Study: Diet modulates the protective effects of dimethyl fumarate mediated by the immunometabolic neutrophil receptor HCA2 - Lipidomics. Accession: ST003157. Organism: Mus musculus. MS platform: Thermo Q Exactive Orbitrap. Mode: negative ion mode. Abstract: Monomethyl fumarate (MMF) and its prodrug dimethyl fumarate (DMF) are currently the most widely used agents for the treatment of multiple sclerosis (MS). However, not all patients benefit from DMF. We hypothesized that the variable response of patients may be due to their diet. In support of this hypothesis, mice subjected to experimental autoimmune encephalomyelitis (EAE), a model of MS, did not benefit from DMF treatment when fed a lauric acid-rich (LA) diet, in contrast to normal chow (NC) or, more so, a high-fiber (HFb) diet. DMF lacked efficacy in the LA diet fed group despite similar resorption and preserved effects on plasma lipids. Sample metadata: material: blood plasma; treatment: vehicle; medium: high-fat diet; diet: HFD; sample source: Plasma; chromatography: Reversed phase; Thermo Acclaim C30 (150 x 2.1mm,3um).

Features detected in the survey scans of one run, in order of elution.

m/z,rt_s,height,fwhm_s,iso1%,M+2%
1258.743,2058,3.7e4,22,-,-
793.840,2075,5.4e4,33,-,-
1269.769,2076,4.0e4,78,-,-
894.844,2079,4.0e4,19,-,-
701.445,2079,3.5e4,341,-,-
855.617,2079,3.1e4,83,-,-
715.460,2082,1.1e5,599,-,-
816.554,2082,6.9e4,37,49,-
428.070,2082,6.8e4,531,-,-
684.747,2082,3.7e4,47,-,-
771.523,2084,6.0e4,173,-,-
753.854,2086,3.2e4,11,-,-
657.867,2089,5.4e4,489,-,-
686.426,2090,3.0e5,539,45,-
676.397,2090,3.0e5,600,49,38
704.429,2090,2.2e5,577,-,-
648.366,2090,2.0e5,289,-,-
658.395,2090,1.8e5,438,-,-
742.489,2090,1.7e5,535,-,-
571.850,2090,1.6e5,20,-,-
352.854,2090,1.6e5,173,-,-
732.460,2090,1.4e5,696,-,-
760.491,2090,1.2e5,352,50,-
366.869,2090,1.2e5,123,-,-
438.099,2090,1.2e5,562,-,-
420.841,2090,1.1e5,213,-,-
585.866,2090,9.5e4,81,-,-
798.551,2090,9.1e4,319,55,-
706.427,2090,8.8e4,438,-,-
694.399,2090,7.7e4,58,-,-
434.857,2090,7.7e4,178,-,-
700.442,2090,7.3e4,353,-,-
366.906,2090,7.2e4,13,-,-
728.509,2090,6.9e4,469,-,-
650.363,2090,6.5e4,468,-,-
624.804,2090,5.8e4,283,-,-
567.856,2090,5.4e4,93,-,-
670.732,2090,5.0e4,66,-,-
638.821,2090,4.9e4,277,-,-
488.829,2090,4.7e4,48,-,-
718.481,2090,4.4e4,392,-,-
784.572,2090,4.2e4,82,-,-
469.781,2090,4.1e4,25,-,-
861.827,2090,3.8e4,110,-,-
656.716,2090,3.2e4,49,-,-
380.885,2090,3.1e4,139,-,-
826.583,2098,6.2e4,353,-,-
672.412,2098,4.9e4,204,45,-
756.541,2098,4.6e4,244,-,-
553.840,2098,4.4e4,151,-,-
770.520,2099,9.6e4,620,-,-
659.398,2099,8.0e4,437,-,-
638.337,2099,5.0e4,203,-,-
701.481,2101,5.0e4,312,-,-
746.512,2101,3.7e4,82,-,-
1394.722,2107,3.5e4,15,-,-
976.767,2107,3.1e4,28,-,-
1272.758,2111,3.4e4,73,-,-
672.446,2120,6.1e4,403,-,-
894.844,2126,3.1e4,76,-,-
888.598,2130,3.4e4,52,-,-
1037.825,2130,3.3e4,21,-,-
842.784,2137,3.6e4,523,-,-
1210.992,2143,3.2e4,69,-,-
706.809,2148,3.8e4,411,-,-
1201.782,2150,3.8e4,33,73,-
784.536,2155,3.2e4,72,-,-
1046.748,2156,3.5e4,412,-,-
1183.962,2164,3.3e4,6,57,-
772.884,2168,3.1e4,62,-,-
1204.774,2171,3.3e4,31,-,-
714.458,2186,2.2e5,694,-,-
700.478,2186,9.9e4,535,-,-
756.504,2186,3.9e4,86,43,-
793.840,2195,3.4e4,22,-,-
503.882,2200,5.0e4,5,-,-
639.858,2200,3.6e4,5,-,-
915.801,2201,4.6e4,74,-,-
1228.816,2201,4.0e4,54,-,-
996.823,2205,7.8e5,9,21,8
1064.811,2205,6.9e5,9,15,-
738.889,2205,6.7e5,10,15,-
670.902,2205,6.6e5,11,13,-
806.877,2205,6.6e5,10,11,-
534.926,2205,5.7e5,10,6,-
874.864,2205,5.7e5,10,19,-
942.852,2205,5.6e5,10,16,-
1132.798,2205,5.4e5,9,18,-
452.923,2205,5.3e5,9,9,-
1010.840,2205,4.9e5,9,17,-
1078.827,2205,4.1e5,9,23,-
1146.814,2205,3.9e5,9,14,-
1268.772,2205,3.7e5,9,27,-
1200.786,2205,3.2e5,9,33,-
1105.813,2205,2.8e5,9,28,-
1030.817,2205,2.7e5,10,-,-
1214.804,2205,2.7e5,9,-,-
969.838,2205,2.6e5,9,18,-
1350.777,2205,2.5e5,9,-,-
1336.760,2205,2.5e5,9,31,-
